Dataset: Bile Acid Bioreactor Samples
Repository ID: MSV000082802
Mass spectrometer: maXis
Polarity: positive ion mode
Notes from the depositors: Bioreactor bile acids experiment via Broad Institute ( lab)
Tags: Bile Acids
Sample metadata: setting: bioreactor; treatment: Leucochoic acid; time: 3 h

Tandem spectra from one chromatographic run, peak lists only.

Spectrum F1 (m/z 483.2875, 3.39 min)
101.0691: 3
130.0525: 5
169.1301: 6
183.1495: 19
211.1442: 16
213.0823: 4
215.1392: 100
216.1425: 15
229.1552: 6
241.0942: 3
294.1812: 4
308.1983: 11
309.1964: 4
312.1946: 4
316.1874: 6
409.2405: 6
421.2820: 3
481.2661: 3

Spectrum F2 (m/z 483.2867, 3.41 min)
169.1358: 5
183.1506: 11
199.1110: 3
211.1435: 15
215.1390: 100
216.1431: 13
308.1992: 12
309.1992: 3
316.1875: 6
409.2432: 6
426.2607: 3

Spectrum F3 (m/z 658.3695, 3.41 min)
147.0748: 3
183.1488: 3
215.1429: 5
216.1030: 3
229.0955: 4
230.1155: 6
244.1231: 4
245.1169: 11
246.1141: 3
268.1644: 2
284.1351: 3
314.1642: 3
326.2044: 3
427.2540: 5
461.2381: 5
462.2240: 3
462.2476: 3
658.3710: 100

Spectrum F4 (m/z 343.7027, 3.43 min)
112.0862: 24
120.0765: 9
127.0856: 16
155.0825: 20
156.0121: 8
157.1078: 8
169.1082: 45
170.1145: 8
179.1296: 9
183.1497: 20
186.1342: 43
197.1039: 41
198.1073: 8
214.1299: 100
225.0991: 11
229.1531: 57
259.1531: 9
311.1840: 27

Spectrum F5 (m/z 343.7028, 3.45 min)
112.0868: 27
120.0809: 11
127.0859: 15
154.0997: 11
155.0809: 18
157.1095: 20
169.1080: 48
183.1441: 7
186.1354: 33
187.1356: 6
197.1021: 45
198.1040: 6
214.1279: 100
215.1322: 13
217.1349: 15
229.1530: 48
310.1960: 9
311.1851: 24

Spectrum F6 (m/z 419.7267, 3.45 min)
133.0597: 17
155.0811: 43
183.1490: 35
211.1458: 8
213.0874: 40
217.1336: 34
230.1138: 100
231.1190: 14
240.1739: 10
245.1279: 39
246.1280: 10
252.1368: 20
268.1661: 8
337.2235: 53
338.2238: 8
365.2198: 18
399.2017: 19
400.2044: 8

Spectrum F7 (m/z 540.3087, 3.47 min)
155.1174: 4
169.1346: 4
183.1132: 8
200.1397: 60
201.1419: 5
215.1387: 100
216.1423: 8
228.1338: 18
244.1303: 3
308.1971: 9
316.1860: 9
409.2409: 6
519.2946: 3
537.3024: 7

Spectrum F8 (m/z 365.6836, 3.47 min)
84.0808: 11
120.0826: 18
122.0620: 7
129.1011: 16
130.0851: 16
147.1135: 41
167.0821: 100
168.0849: 7
215.0857: 7
217.1341: 59
218.1337: 7
226.1534: 18
229.1565: 12
238.1313: 7
244.1659: 95
245.1267: 14
245.1652: 13
289.1255: 6

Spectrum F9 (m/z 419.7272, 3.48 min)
133.0634: 12
155.0820: 38
183.1493: 48
213.0862: 16
217.1356: 30
218.1361: 8
224.1394: 7
230.1144: 100
231.1178: 12
240.1715: 12
241.1699: 6
245.1281: 19
252.1341: 26
253.1403: 6
337.2250: 40
342.1831: 6
365.2199: 19
399.2101: 12

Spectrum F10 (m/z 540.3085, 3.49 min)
155.1180: 3
183.1130: 7
200.1390: 64
201.1405: 6
215.1383: 100
216.1409: 9
228.1335: 15
308.1959: 8
316.1868: 6
391.2302: 4
409.2425: 7
537.2999: 10

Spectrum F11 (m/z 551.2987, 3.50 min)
155.1164: 9
183.1117: 5
186.1201: 6
195.1128: 6
200.1389: 72
201.1234: 9
203.1038: 5
215.1391: 27
222.1204: 8
228.1352: 16
229.1179: 11
229.1540: 18
230.1111: 4
325.1880: 4
326.2081: 100
327.2090: 10
437.7378: 4
438.2469: 5

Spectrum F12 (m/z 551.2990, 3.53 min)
116.0722: 4
155.0834: 6
155.1164: 6
183.1148: 8
200.1404: 28
211.1510: 6
213.1216: 4
215.1398: 18
216.1404: 4
228.1343: 10
229.1546: 17
244.1315: 4
247.1137: 11
248.1150: 4
325.1918: 5
326.2084: 100
327.2133: 16
397.2067: 4

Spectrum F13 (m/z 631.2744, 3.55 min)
130.0691: 8
155.0807: 9
183.0912: 9
183.1504: 11
184.0762: 14
211.1428: 14
215.1388: 13
217.0827: 8
217.1335: 8
229.0988: 100
230.1026: 9
241.0829: 15
258.1079: 22
276.1177: 9
283.1440: 8
284.1404: 7
330.2050: 12
485.2138: 7

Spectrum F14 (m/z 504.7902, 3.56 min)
101.0720: 4
133.0599: 5
136.0772: 4
197.1273: 6
213.0872: 18
215.1392: 9
226.1187: 15
229.1571: 4
230.1130: 100
231.1173: 10
325.1842: 8
339.2043: 10
438.2713: 9
468.2448: 12
469.2439: 3

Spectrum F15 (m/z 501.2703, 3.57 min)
127.0867: 10
136.0756: 17
155.0827: 31
169.1353: 14
181.0972: 13
197.1293: 24
213.0852: 18
215.1395: 100
216.1419: 9
226.1183: 13
227.1078: 6
229.1544: 13
230.1128: 77
272.1618: 32
292.1287: 20
339.2058: 11
421.1737: 15
468.2439: 18

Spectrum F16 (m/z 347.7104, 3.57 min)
97.0658: 9
110.0700: 21
114.0890: 11
119.0508: 11
120.0757: 10
128.1060: 28
130.0537: 13
147.0759: 26
168.1298: 8
178.1315: 13
183.1456: 9
186.0415: 10
223.1540: 26
227.1746: 100
228.1812: 17
244.1258: 19
255.1695: 30
278.1590: 8

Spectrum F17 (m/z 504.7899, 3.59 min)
101.0704: 4
133.0614: 5
169.1310: 3
197.1292: 7
213.0852: 17
215.1388: 7
226.1192: 17
229.1557: 3
230.1135: 100
231.1147: 9
243.1391: 5
325.1870: 5
339.2024: 11
438.2678: 4
468.2477: 12

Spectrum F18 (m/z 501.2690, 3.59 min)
127.0863: 13
136.0750: 29
155.0826: 12
169.1340: 12
197.1256: 10
213.0880: 16
215.1393: 100
226.1165: 15
230.1144: 77
244.1307: 11
258.1077: 8
272.1616: 19
292.1261: 16
308.1646: 10
310.2109: 9
339.2036: 9
421.1696: 18
468.2472: 16

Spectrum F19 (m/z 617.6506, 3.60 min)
129.1031: 13
201.1248: 15
211.1530: 16
215.1400: 24
217.1321: 42
229.1554: 35
230.1125: 54
235.1421: 14
244.1312: 96
245.1285: 97
263.1368: 21
266.1219: 17
316.1872: 15
341.1824: 96
342.1857: 20
358.1385: 20
360.1940: 100
505.2155: 15

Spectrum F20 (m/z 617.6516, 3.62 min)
120.0789: 10
211.1451: 17
217.1350: 49
229.1532: 21
230.1120: 11
233.0927: 11
235.1444: 10
244.1284: 26
245.1298: 100
261.0898: 23
340.1331: 17
341.1814: 40
342.1828: 9
358.1527: 13
360.1927: 80
361.1949: 10
459.2050: 8
505.2123: 9

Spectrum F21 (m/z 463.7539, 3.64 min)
120.0787: 12
148.0592: 8
169.1343: 19
197.1298: 14
209.0914: 8
217.1360: 7
218.1380: 9
227.0973: 8
245.1151: 100
246.1206: 18
247.1212: 8
294.1893: 10
306.1489: 9
342.1838: 21
358.2065: 14
427.2732: 8
441.2571: 13
455.2675: 13

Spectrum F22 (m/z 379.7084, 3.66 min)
118.0839: 13
120.0782: 10
141.1029: 9
143.1170: 11
169.0988: 7
169.1335: 9
171.1113: 10
183.1140: 22
197.1283: 10
199.1072: 39
217.1333: 100
218.1375: 13
227.1033: 38
229.1186: 17
245.1295: 53
246.1317: 9
268.1674: 23
344.1810: 19

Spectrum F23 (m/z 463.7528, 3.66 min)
120.0820: 8
148.0621: 8
169.1360: 15
195.1157: 6
197.1303: 20
199.1042: 5
209.0931: 10
217.1344: 9
227.1040: 11
245.1153: 100
246.1202: 10
306.1378: 5
314.1837: 7
342.1806: 12
358.2068: 8
441.2568: 7
455.2605: 16
456.2679: 7

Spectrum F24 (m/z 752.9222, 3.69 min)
215.1384: 100
216.1420: 8
230.1145: 12
263.1399: 9
316.1859: 16
344.1830: 10
453.2430: 22
489.2335: 18
522.2664: 9
540.2783: 12
635.3503: 20
636.3354: 13
638.3485: 13
653.3605: 74
654.3651: 28
655.3693: 9
689.4380: 9
751.3636: 45

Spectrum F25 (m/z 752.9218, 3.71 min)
215.1388: 100
216.1428: 14
230.1108: 6
316.1870: 20
453.2475: 19
489.2386: 10
537.3004: 6
540.2788: 7
545.2946: 8
588.3024: 9
635.3517: 16
636.3441: 15
638.3483: 16
653.3618: 74
654.3608: 26
655.3596: 6
689.4351: 7
751.3685: 34

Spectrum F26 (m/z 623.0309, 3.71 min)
136.0757: 6
217.1337: 34
218.1400: 6
245.1294: 27
263.1415: 11
331.9556: 12
360.1920: 9
393.9709: 19
413.9761: 12
415.9726: 11
455.9867: 15
457.9782: 6
475.9946: 21
477.9886: 37
540.0072: 94
541.0103: 10
558.0138: 31
623.0309: 100

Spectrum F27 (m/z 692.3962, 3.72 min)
155.0809: 14
197.1291: 11
215.1388: 100
216.1403: 15
223.1547: 12
229.1543: 60
244.1274: 42
245.1290: 12
251.1520: 24
272.1611: 36
280.1645: 20
308.1623: 12
385.2478: 11
393.2480: 23
421.2426: 21
439.2947: 14
478.2678: 30
689.4390: 12

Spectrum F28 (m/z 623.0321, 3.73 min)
136.0756: 5
217.1333: 25
235.1416: 5
245.1291: 23
263.1383: 13
331.9532: 5
353.9537: 5
360.1916: 11
393.9706: 12
413.9755: 9
415.9702: 8
455.9904: 10
475.9944: 11
477.9881: 27
540.0059: 69
541.0035: 9
558.0161: 25
623.0325: 100

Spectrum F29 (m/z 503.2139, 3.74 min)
130.0640: 13
136.0741: 13
155.0814: 13
183.0908: 30
183.1474: 15
184.0760: 64
185.0774: 9
188.0689: 14
213.0876: 8
215.1354: 10
217.1345: 8
229.0966: 100
230.1011: 27
233.1310: 8
245.1263: 10
255.1440: 7
261.1205: 8
340.1636: 7

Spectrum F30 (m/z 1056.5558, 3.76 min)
284.1245: 10
285.1287: 12
397.1999: 29
398.2090: 7
496.2796: 8
530.2943: 44
531.2987: 7
610.3274: 17
611.3206: 8
625.3253: 10
709.3961: 24
838.4183: 13
839.4484: 8
843.4448: 60
844.4532: 21
845.4518: 10
925.4526: 15
1056.5549: 100

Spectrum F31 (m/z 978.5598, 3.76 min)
211.1404: 10
229.1549: 9
230.1111: 21
326.2052: 100
341.1815: 10
415.2141: 22
439.2916: 21
453.2408: 11
530.3007: 14
625.3629: 19
636.3333: 13
650.2784: 21
653.3652: 41
654.3638: 21
828.4155: 12
975.4826: 42
976.4865: 18
978.5602: 37

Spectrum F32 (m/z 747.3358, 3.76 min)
116.0715: 14
147.1128: 15
211.1432: 28
213.1255: 64
215.1408: 29
217.1284: 10
226.1551: 18
229.1532: 20
230.1147: 11
244.1313: 17
244.1660: 100
263.1348: 17
329.1156: 17
341.1833: 11
357.1143: 36
428.2127: 25
745.3801: 18
747.3391: 73

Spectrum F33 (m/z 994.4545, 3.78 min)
244.1381: 7
261.1234: 32
262.1234: 7
376.1865: 100
377.1883: 30
489.2567: 17
505.2036: 12
506.1893: 7
591.2780: 8
601.2684: 9
602.2524: 8
618.2889: 34
619.2764: 58
620.2775: 22
878.4053: 10
879.3901: 20
880.3829: 9
994.4526: 50

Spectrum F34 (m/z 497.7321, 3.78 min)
116.0698: 100
117.0734: 15
120.0793: 12
136.0758: 52
137.0762: 9
215.1441: 10
229.1548: 25
230.1096: 13
233.1279: 38
245.1144: 11
247.1067: 9
248.0868: 8
261.1225: 17
279.1316: 22
358.1339: 10
359.1234: 14
460.1898: 8
488.1769: 11

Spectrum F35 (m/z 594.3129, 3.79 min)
116.0729: 7
169.1318: 7
183.1515: 7
197.1300: 12
212.1052: 10
215.1419: 22
229.1509: 15
230.1155: 9
244.1303: 14
245.1120: 100
246.1187: 8
289.1567: 10
307.1624: 8
342.1824: 19
365.2220: 7
455.2623: 8
462.2490: 7
583.3262: 17

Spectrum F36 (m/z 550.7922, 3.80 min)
133.0595: 4
136.0755: 11
155.0818: 5
183.1498: 7
213.0880: 8
217.1340: 8
230.1143: 100
231.1180: 10
235.1434: 15
245.1292: 6
252.1354: 6
263.1372: 10
337.2226: 23
360.1923: 4
365.2195: 18
366.2222: 5
399.1991: 4

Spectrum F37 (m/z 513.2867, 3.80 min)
84.0454: 4
120.0811: 4
171.1493: 23
195.1153: 5
199.1453: 15
217.1335: 4
227.1002: 4
245.1127: 100
246.1167: 11
247.1212: 3
342.1821: 9
358.2157: 4
427.2708: 6
453.2105: 3
455.2643: 17
456.2709: 4
472.2898: 8
486.2727: 3

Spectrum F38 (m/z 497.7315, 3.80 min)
116.0699: 100
117.0759: 7
120.0822: 6
136.0754: 57
173.1244: 9
229.1564: 9
230.0708: 9
233.1286: 28
233.1720: 6
234.1352: 8
244.0922: 10
248.0882: 8
253.1164: 6
261.1228: 29
279.1386: 8
331.1238: 8
358.1389: 12
359.1237: 19

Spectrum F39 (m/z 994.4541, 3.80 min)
230.1138: 10
247.1048: 8
261.1246: 32
359.1217: 7
376.1851: 100
377.1904: 25
489.2514: 7
489.2754: 9
505.2023: 13
506.1821: 13
591.2772: 18
601.2577: 11
618.2922: 25
619.2750: 65
620.2816: 12
636.3315: 11
879.3801: 14
994.4600: 25

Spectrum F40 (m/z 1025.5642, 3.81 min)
245.1166: 5
342.1791: 6
355.1629: 2
373.1693: 11
374.1709: 2
455.2668: 2
540.3163: 2
583.3231: 15
584.3292: 4
653.4004: 5
781.4602: 35
782.4620: 20
783.4626: 6
827.4293: 64
828.4349: 29
829.4359: 8
830.4400: 2
1025.5649: 100

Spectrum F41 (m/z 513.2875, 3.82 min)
120.0805: 3
171.1490: 22
195.1132: 3
199.1443: 11
209.0921: 3
217.1335: 4
227.1030: 6
245.1134: 100
246.1166: 11
342.1808: 14
343.1843: 3
358.2118: 5
427.2698: 7
455.2646: 21
456.2678: 6
472.2906: 10
473.2943: 3
486.2704: 5

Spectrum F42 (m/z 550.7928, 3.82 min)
133.0593: 5
136.0755: 15
183.1506: 6
213.0853: 10
217.1340: 10
230.1126: 100
231.1158: 11
235.1432: 12
245.1275: 6
252.1331: 8
263.1372: 9
337.2232: 25
338.2254: 5
360.1905: 3
365.2179: 22
366.2198: 4
399.2008: 5

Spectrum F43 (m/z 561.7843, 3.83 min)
136.0755: 61
137.0797: 11
215.1369: 19
217.1336: 42
218.1333: 11
227.1063: 10
230.1144: 100
231.1109: 8
232.1179: 9
235.1435: 61
245.1251: 22
263.1400: 26
337.2242: 9
342.1797: 9
361.1987: 12
365.2185: 16
430.7154: 9
455.2719: 9

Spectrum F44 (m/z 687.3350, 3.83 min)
167.0805: 5
183.1515: 5
212.1014: 12
217.0834: 14
229.1540: 100
230.1151: 9
230.1571: 10
288.1192: 7
312.1872: 4
343.1930: 4
440.2506: 33
441.2554: 10
619.2733: 5
685.3782: 4

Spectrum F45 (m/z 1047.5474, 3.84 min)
230.1118: 9
245.1290: 5
279.1236: 4
304.1589: 4
310.2020: 4
323.1715: 5
326.2099: 7
440.2567: 4
618.2936: 4
638.3472: 4
713.2339: 4
716.2900: 7
807.1004: 4
852.4600: 4
897.0239: 7
994.4958: 4
1047.5454: 100

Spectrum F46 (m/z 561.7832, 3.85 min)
116.0725: 5
136.0756: 43
183.1498: 8
195.1117: 7
199.1415: 5
213.0875: 8
217.1334: 44
230.1143: 100
231.1183: 7
235.1432: 50
244.1249: 5
245.1281: 27
263.1368: 23
264.1459: 7
337.2217: 7
360.1932: 7
365.2186: 16
430.7196: 6

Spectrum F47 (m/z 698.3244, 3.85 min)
116.0711: 7
171.0786: 6
189.0825: 5
212.1027: 11
213.0909: 5
217.0816: 36
218.0910: 4
229.1562: 100
230.1196: 7
230.1568: 17
288.1181: 24
310.1019: 4
385.1749: 6
423.2202: 5
440.2482: 17
441.2506: 14
462.2348: 5
554.7612: 4

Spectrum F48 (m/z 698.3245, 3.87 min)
171.0790: 6
185.0916: 4
212.1021: 9
213.1080: 4
217.0829: 24
229.1550: 100
230.1615: 9
244.1297: 6
260.1178: 3
261.1401: 3
288.1209: 15
326.2113: 4
343.1960: 6
440.2478: 20
441.2500: 5
462.2369: 5
555.2662: 4
619.2543: 4

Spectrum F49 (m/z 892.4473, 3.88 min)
188.1217: 5
195.1069: 5
211.1520: 5
212.1399: 4
215.1427: 9
229.1508: 5
230.1117: 13
231.1117: 4
323.1797: 9
331.1638: 7
341.1852: 4
428.2144: 100
429.2136: 19
575.2690: 4
576.2934: 5
608.3011: 5
684.3391: 5
889.5001: 5

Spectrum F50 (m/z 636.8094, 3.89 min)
169.1336: 21
213.1237: 25
214.1227: 8
215.1369: 12
227.1009: 9
229.1554: 100
230.1125: 14
230.1572: 17
244.1326: 11
245.1136: 18
284.1128: 9
310.2164: 11
312.1900: 25
409.2852: 15
419.1976: 8
425.2741: 14
440.2562: 14
553.3447: 9

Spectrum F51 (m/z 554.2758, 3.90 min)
116.0709: 6
136.0760: 16
155.0798: 8
183.1466: 11
213.0879: 8
217.1329: 8
230.1139: 100
231.1171: 17
233.1280: 6
235.1437: 13
245.1303: 8
252.1387: 4
263.1390: 4
337.2271: 16
338.2242: 11
365.2218: 15
366.2205: 13
399.2003: 7

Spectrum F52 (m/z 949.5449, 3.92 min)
205.1024: 4
213.1242: 100
214.1259: 10
229.1574: 5
230.1108: 4
277.0398: 4
311.1818: 4
312.1940: 4
540.2895: 4
588.3053: 4
636.3880: 4
653.3655: 17
654.3566: 5
655.3642: 7
885.7770: 4
898.1447: 4
913.7062: 4
946.5133: 4

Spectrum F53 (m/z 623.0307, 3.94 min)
289.9429: 6
291.9372: 5
331.9536: 10
351.9610: 10
353.9571: 5
393.9711: 22
395.9660: 6
413.9763: 16
415.9720: 22
455.9855: 15
457.9813: 7
475.9934: 24
477.9877: 41
527.1948: 6
540.0051: 96
541.0066: 10
558.0179: 36
623.0303: 100

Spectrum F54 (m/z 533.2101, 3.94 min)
86.0977: 8
104.0497: 16
116.0727: 7
120.0810: 7
130.0517: 6
146.0273: 47
147.0321: 8
197.1320: 8
203.1220: 6
226.1176: 6
229.0638: 25
229.1548: 100
230.0639: 6
230.1531: 16
246.1268: 8
274.1687: 7
277.0676: 39
436.6574: 9

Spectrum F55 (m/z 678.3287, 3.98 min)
183.1496: 8
199.0739: 14
211.1437: 12
212.1050: 18
213.1227: 48
214.1245: 9
215.1389: 18
229.1554: 100
230.1089: 16
244.1314: 15
309.1468: 9
326.2087: 17
341.1854: 16
436.1827: 13
440.2529: 17
441.2526: 8
510.2785: 9
534.2280: 14

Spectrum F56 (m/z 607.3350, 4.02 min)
117.0744: 11
136.0770: 12
159.0853: 7
199.1373: 8
200.1433: 9
213.0862: 13
213.1580: 16
215.1445: 8
230.1140: 100
231.1169: 11
245.1161: 14
337.2234: 7
342.1210: 9
360.1986: 8
365.2206: 12
393.1992: 7
455.2532: 9
594.3223: 8

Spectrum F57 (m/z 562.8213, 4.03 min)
118.0865: 13
171.1493: 47
199.1081: 35
199.1435: 31
227.1024: 57
229.1176: 14
245.1168: 15
292.1648: 16
326.1701: 17
342.1808: 19
344.1816: 100
345.1848: 17
427.2676: 8
455.2643: 32
456.2669: 7
472.2929: 14
486.2687: 9
555.3285: 12

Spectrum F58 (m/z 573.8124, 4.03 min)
171.1493: 68
172.1532: 9
195.1124: 7
199.1088: 14
199.1449: 56
217.1335: 8
227.1026: 24
229.1155: 7
230.1125: 17
326.1706: 9
342.1839: 7
344.1822: 52
345.1847: 11
426.2174: 16
455.2645: 13
474.7433: 100
475.2451: 58
475.7444: 23

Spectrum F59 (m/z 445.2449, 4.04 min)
136.0755: 100
137.0804: 10
155.0816: 30
183.1477: 21
217.1340: 43
218.1378: 13
229.1549: 93
235.1427: 56
236.1428: 10
245.1286: 35
261.1250: 13
263.1416: 14
286.1760: 20
302.1598: 9
383.2318: 45
399.2035: 32
400.2041: 14
408.1983: 10

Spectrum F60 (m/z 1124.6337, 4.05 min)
344.1807: 2
454.2293: 2
455.2657: 2
472.2426: 7
473.2444: 1
583.3226: 6
584.3271: 3
585.3254: 2
653.4012: 4
781.4620: 30
782.4647: 13
783.4692: 3
827.4290: 3
880.5342: 2
926.4998: 41
927.5014: 21
928.5064: 7
1124.6364: 100

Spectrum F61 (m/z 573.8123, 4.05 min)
171.1491: 94
172.1525: 14
199.1081: 20
199.1439: 66
200.1467: 16
227.1027: 28
229.1186: 10
229.1516: 12
230.1139: 21
342.1810: 10
344.1812: 59
345.1859: 16
426.2178: 18
455.2654: 20
474.7423: 100
475.2456: 48
475.7429: 16
476.2462: 11

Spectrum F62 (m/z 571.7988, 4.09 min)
171.1501: 100
172.1554: 12
195.1141: 16
199.1098: 24
199.1441: 72
200.1516: 12
217.1362: 15
227.1019: 38
229.1204: 14
229.1529: 19
230.1114: 36
245.1187: 14
326.1664: 14
342.1831: 11
344.1831: 66
345.1847: 12
474.7475: 25
475.2494: 17

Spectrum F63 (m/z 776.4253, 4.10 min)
215.1374: 5
229.1495: 4
230.1152: 15
242.1458: 4
245.1119: 100
246.1196: 12
296.1972: 3
329.1902: 4
331.1636: 8
356.1449: 3
497.3109: 5
527.2895: 3
583.3246: 12
584.3195: 7
626.3492: 5
707.4070: 7
725.4164: 24
726.4134: 11

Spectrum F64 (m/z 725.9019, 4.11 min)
154.1084: 8
219.1460: 9
229.1524: 16
230.1148: 17
242.1508: 12
244.1353: 15
245.1126: 100
246.1177: 30
296.1960: 15
326.2063: 9
355.1642: 9
361.2000: 7
472.3117: 12
525.2975: 10
583.3301: 11
596.3798: 9
606.3575: 15
624.3676: 16

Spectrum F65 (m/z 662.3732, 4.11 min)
101.0706: 5
197.1264: 9
199.1096: 6
230.1126: 12
245.1127: 100
246.1165: 16
268.1729: 6
298.1815: 6
342.1739: 5
356.1436: 7
373.1757: 6
397.2451: 10
398.2515: 7
455.2658: 9
496.3118: 29
497.3187: 9
583.3230: 16
584.3192: 8

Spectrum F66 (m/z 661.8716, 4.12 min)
86.0975: 3
197.1279: 4
242.1484: 4
244.1316: 3
245.1141: 100
246.1161: 7
342.1791: 3
355.1611: 4
373.1696: 3
397.2472: 11
455.2680: 3
496.3064: 11
497.3183: 4
583.3226: 13

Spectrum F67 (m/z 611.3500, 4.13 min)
201.1261: 8
212.0976: 6
217.1238: 6
229.1159: 6
229.1517: 17
230.1233: 9
244.1276: 7
245.1139: 100
246.1173: 13
296.1954: 10
323.1740: 5
326.1769: 6
342.1757: 8
343.1837: 6
344.1790: 12
345.1737: 6
395.2658: 8
583.3315: 8

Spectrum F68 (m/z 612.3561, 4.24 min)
171.1487: 22
197.1293: 7
199.1090: 25
199.1453: 100
227.1024: 43
242.1459: 7
245.1153: 27
247.1302: 7
287.1491: 18
298.2117: 16
299.2148: 7
342.1812: 12
344.1808: 85
345.1863: 14
455.2632: 12
472.2411: 9
583.3265: 36
584.3232: 11

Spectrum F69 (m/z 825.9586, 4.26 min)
227.1019: 10
229.1553: 8
230.1140: 17
244.1317: 10
245.1148: 10
331.1616: 9
344.1824: 100
345.1824: 15
454.2450: 6
472.2332: 8
511.2928: 6
527.2786: 6
583.3267: 11
707.4023: 13
708.4211: 6
725.4130: 55
726.4272: 28
727.4252: 8

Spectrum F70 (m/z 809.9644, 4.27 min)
116.0674: 9
187.0629: 6
211.0665: 5
234.1186: 7
244.1295: 11
245.1114: 11
344.1794: 7
360.1909: 100
361.1946: 15
374.1742: 6
391.2386: 5
411.2834: 5
454.2765: 6
455.2375: 5
622.2362: 5
644.0057: 8

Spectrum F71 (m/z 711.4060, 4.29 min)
86.0961: 4
101.0705: 4
197.1268: 4
199.1095: 4
227.1031: 22
229.1560: 5
242.1533: 4
247.1303: 4
298.1715: 5
344.1824: 100
345.1828: 17
397.2456: 10
455.2706: 4
472.2346: 4
496.3091: 14
497.3212: 4
583.3237: 16
584.3224: 5

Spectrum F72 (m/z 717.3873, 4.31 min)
169.1336: 6
227.1009: 4
229.1579: 4
245.1135: 100
246.1163: 13
296.1985: 5
344.1846: 15
381.2151: 10
409.2070: 24
410.2097: 7
411.2210: 4
455.2679: 8
480.2830: 12
508.2774: 33
509.2789: 12
583.3244: 20
584.3254: 11
607.3499: 9

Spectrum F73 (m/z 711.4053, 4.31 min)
199.1055: 8
227.1032: 36
229.1557: 7
230.1114: 5
245.1219: 6
246.1121: 5
247.1327: 6
298.1774: 5
326.1642: 7
344.1818: 100
345.1851: 19
346.1856: 6
397.2388: 10
496.3186: 27
497.3212: 13
533.1268: 5
583.3248: 24
584.3341: 7

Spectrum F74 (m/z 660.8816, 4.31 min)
136.0776: 10
197.1240: 8
199.1080: 13
227.0997: 35
229.1131: 9
229.1528: 20
230.1585: 7
245.1186: 21
296.1992: 15
343.1865: 7
344.1844: 100
345.1856: 31
367.2740: 8
395.2675: 22
455.2121: 7
486.2609: 8
583.3245: 24
584.3353: 10
